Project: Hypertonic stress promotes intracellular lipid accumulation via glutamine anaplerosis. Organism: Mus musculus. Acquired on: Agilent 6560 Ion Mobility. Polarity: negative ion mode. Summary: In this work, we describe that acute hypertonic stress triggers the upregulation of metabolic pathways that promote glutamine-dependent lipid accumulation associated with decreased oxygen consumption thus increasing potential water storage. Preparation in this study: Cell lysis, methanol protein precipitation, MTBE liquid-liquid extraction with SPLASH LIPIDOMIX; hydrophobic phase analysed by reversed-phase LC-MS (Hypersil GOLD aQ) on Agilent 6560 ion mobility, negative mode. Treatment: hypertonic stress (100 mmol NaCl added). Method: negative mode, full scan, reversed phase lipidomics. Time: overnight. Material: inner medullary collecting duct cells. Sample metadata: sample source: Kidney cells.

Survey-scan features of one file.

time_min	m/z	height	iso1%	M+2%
15.41	165.0392	1.3e4	-	-
15.41	849.7840	1.2e4	-	-
15.41	185.0814	9.0e3	-	-
15.43	869.6681	1.9e4	-	-
15.43	239.0593	1.8e4	-	-
15.43	155.0712	1.0e4	-	-
15.43	475.0156	9.8e3	-	-
15.44	1190.7683	8.8e3	-	-
15.46	764.7198	1.2e4	-	-
15.46	186.9994	8.8e3	-	-
15.48	645.0313	1.1e4	-	-
15.48	439.0157	1.1e4	-	-
15.48	251.0046	9.2e3	-	-
15.49	715.6966	1.5e4	-	-
15.49	271.1907	9.0e3	-	-
15.51	789.7621	2.0e4	49	-
15.51	369.0041	1.5e4	-	-
15.51	605.0293	1.1e4	-	-
15.51	304.9977	1.1e4	-	-
15.51	735.7101	9.3e3	-	-
15.53	830.5949	1.5e4	-	-
15.53	843.5996	1.3e4	-	-
15.53	703.6938	1.2e4	-	-
15.53	264.9913	1.1e4	-	-
15.53	607.6006	9.9e3	-	-
15.53	305.0197	9.9e3	-	-
15.53	229.1442	8.9e3	-	-
15.53	762.5640	8.4e3	-	-
15.54	882.7021	1.0e4	-	-
15.54	245.0025	1.0e4	-	-
15.54	894.6257	9.6e3	-	-
15.56	868.6087	1.9e4	63	-
15.56	242.9877	1.2e4	-	-
15.56	273.0155	1.2e4	-	-
15.56	272.9966	9.8e3	-	-
15.56	292.9977	9.4e3	-	-
15.56	214.9957	9.0e3	-	-
15.56	1077.0652	7.9e3	-	-
15.56	252.9908	7.9e3	-	-
15.58	805.7591	2.4e4	52	-
15.58	549.5598	1.3e4	-	-
15.58	873.6773	1.1e4	-	-
15.58	621.5830	9.1e3	-	-
15.58	797.6233	8.9e3	-	-
15.59	819.7757	2.2e4	59	-
15.59	669.6227	1.4e4	-	-
15.59	553.0260	1.1e4	-	-
15.59	796.6223	1.0e4	-	-
15.59	303.0019	1.0e4	-	-
15.59	947.8518	8.7e3	-	-
15.61	770.6067	2.2e4	54	-
15.61	451.0133	1.4e4	-	-
15.61	242.9923	1.3e4	-	-
15.61	218.9989	9.0e3	-	-
15.61	976.7378	8.4e3	-	-
15.63	261.0007	8.7e3	-	-
15.66	984.7426	2.3e4	69	-
15.66	706.6392	1.3e4	-	-
15.66	707.6474	9.6e3	-	-
15.68	305.0061	1.2e4	-	-
15.69	230.9889	1.7e4	-	-
15.69	731.7266	1.6e4	55	-
15.69	798.6322	8.4e3	-	-
15.71	285.0008	1.4e4	-	-
15.71	1029.0657	9.2e3	-	-
15.73	772.6247	1.9e4	49	-
15.73	244.9940	1.6e4	-	-
15.73	254.9974	1.2e4	-	-
15.73	901.6684	1.1e4	-	-
15.73	243.0042	9.6e3	-	-
15.74	845.7936	2.4e4	60	-
15.74	790.5511	1.7e4	-	-
15.74	717.0429	1.3e4	-	-
15.74	771.6358	1.0e4	-	-
15.74	186.9997	9.6e3	-	-
15.74	252.9909	9.3e3	-	-
15.74	549.5601	9.0e3	-	-
15.74	1069.0687	8.1e3	-	-
15.76	652.6247	1.5e4	-	-
15.76	303.0062	1.3e4	-	-
15.76	409.0110	1.1e4	-	-
15.76	806.6208	1.0e4	-	-
15.76	1037.0682	8.5e3	-	-
15.76	1047.0617	7.9e3	-	-
15.78	983.7323	1.6e4	-	-
15.78	220.9852	9.3e3	-	-
15.78	875.6599	9.2e3	-	-
15.79	761.7363	2.4e4	54	-
15.79	931.8623	9.8e3	-	-
15.79	1023.0663	8.9e3	-	-
15.79	1085.0741	7.9e3	-	-
15.79	1051.0663	7.8e3	-	-
15.81	361.0089	1.3e4	-	-
15.81	337.0066	1.3e4	-	-
15.81	914.6678	1.1e4	-	-
15.81	952.7376	9.2e3	-	-
15.81	1061.0635	8.6e3	-	-
15.83	1165.7639	1.8e4	-	-
15.83	345.0059	1.4e4	-	-
15.83	272.9966	1.1e4	-	-
